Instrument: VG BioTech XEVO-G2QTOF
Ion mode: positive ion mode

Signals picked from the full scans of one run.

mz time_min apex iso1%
537.159 11.31 3.2e2 -
635.413 11.31 6.3e2 42
503.341 11.31 4.9e2 -
723.454 11.32 3.1e2 -
614.470 11.32 2.9e2 -
249.209 11.32 2.6e2 -
536.158 11.32 3.7e2 -
233.077 11.32 3.3e2 -
359.237 11.32 2.8e2 -
355.280 11.32 3.8e2 -
614.484 11.32 3.0e2 -
399.308 11.32 4.8e2 -
558.104 11.32 3.9e2 -
229.137 11.32 3.0e2 -
526.428 11.33 4.6e2 -
459.312 11.33 5.8e2 -
635.405 11.33 5.8e2 -
438.381 11.33 3.3e2 -
217.105 11.34 6.3e2 -
570.457 11.34 3.4e2 -
767.502 11.34 2.8e2 -
371.256 11.34 6.5e2 -
102.128 11.34 3.2e2 -
289.143 11.34 4.9e2 -
635.414 11.35 5.7e2 -
479.279 11.35 4.7e2 30
233.085 11.35 3.0e2 -
112.087 11.35 4.5e2 -
173.078 11.35 3.3e2 -
174.132 11.35 3.2e2 -
599.413 11.35 3.5e2 -
693.462 11.35 3.1e2 -
429.249 11.35 3.0e2 -
182.190 11.36 5.5e2 -
174.128 11.36 5.4e2 -
526.438 11.36 3.4e2 -
679.438 11.36 4.8e2 -
170.096 11.36 4.9e2 -
207.159 11.36 3.4e2 -
504.338 11.36 2.9e2 -
233.079 11.36 5.1e2 -
231.100 11.36 3.8e2 -
187.127 11.36 2.9e2 -
443.332 11.37 4.1e2 -
399.306 11.37 3.8e2 -
599.405 11.37 2.8e2 -
429.240 11.37 3.8e2 -
723.456 11.37 3.5e2 -
484.409 11.37 2.9e2 -
570.467 11.37 3.4e2 -
605.404 11.37 2.9e2 35
215.127 11.38 6.2e2 -
635.408 11.38 4.7e2 -
182.191 11.38 5.2e2 -
399.311 11.38 3.4e2 -
406.340 11.38 5.5e2 -
679.448 11.38 4.8e2 -
231.099 11.38 3.7e2 -
103.956 11.39 2.8e2 -
146.980 11.39 5.5e2 -
635.416 11.39 3.9e2 -
526.430 11.39 3.7e2 -
429.249 11.39 3.6e2 -
272.192 11.39 3.2e2 -
174.128 11.39 6.4e2 -
415.289 11.39 4.9e2 -
679.437 11.39 3.1e2 -
391.283 11.39 2.9e2 -
591.388 11.40 5.4e2 -
130.159 11.40 3.8e2 -
327.192 11.40 2.7e2 -
473.322 11.40 4.3e2 -
614.482 11.40 2.6e2 -
229.139 11.40 4.4e2 -
115.086 11.40 3.2e2 -
158.097 11.40 2.6e2 -
289.142 11.40 6.3e2 -
371.258 11.40 5.8e2 -
339.344 11.40 6.5e2 -
215.128 11.40 5.2e2 -
171.149 11.40 4.5e2 -
139.915 11.40 3.6e2 -
526.428 11.40 2.9e2 -
429.296 11.41 4.2e2 26
385.350 11.41 3.4e2 -
122.927 11.41 2.7e2 -
233.079 11.42 5.0e2 -
170.098 11.42 3.9e2 -
459.307 11.42 5.7e2 -
339.348 11.42 4.8e2 -
429.240 11.42 4.7e2 36
217.102 11.42 3.5e2 -
384.343 11.43 4.5e2 -
591.379 11.43 3.3e2 -
174.132 11.43 3.2e2 -
327.197 11.43 2.7e2 -
391.283 11.44 3.4e2 -
231.099 11.44 5.1e2 -
273.165 11.44 5.0e2 -
171.149 11.44 4.2e2 -
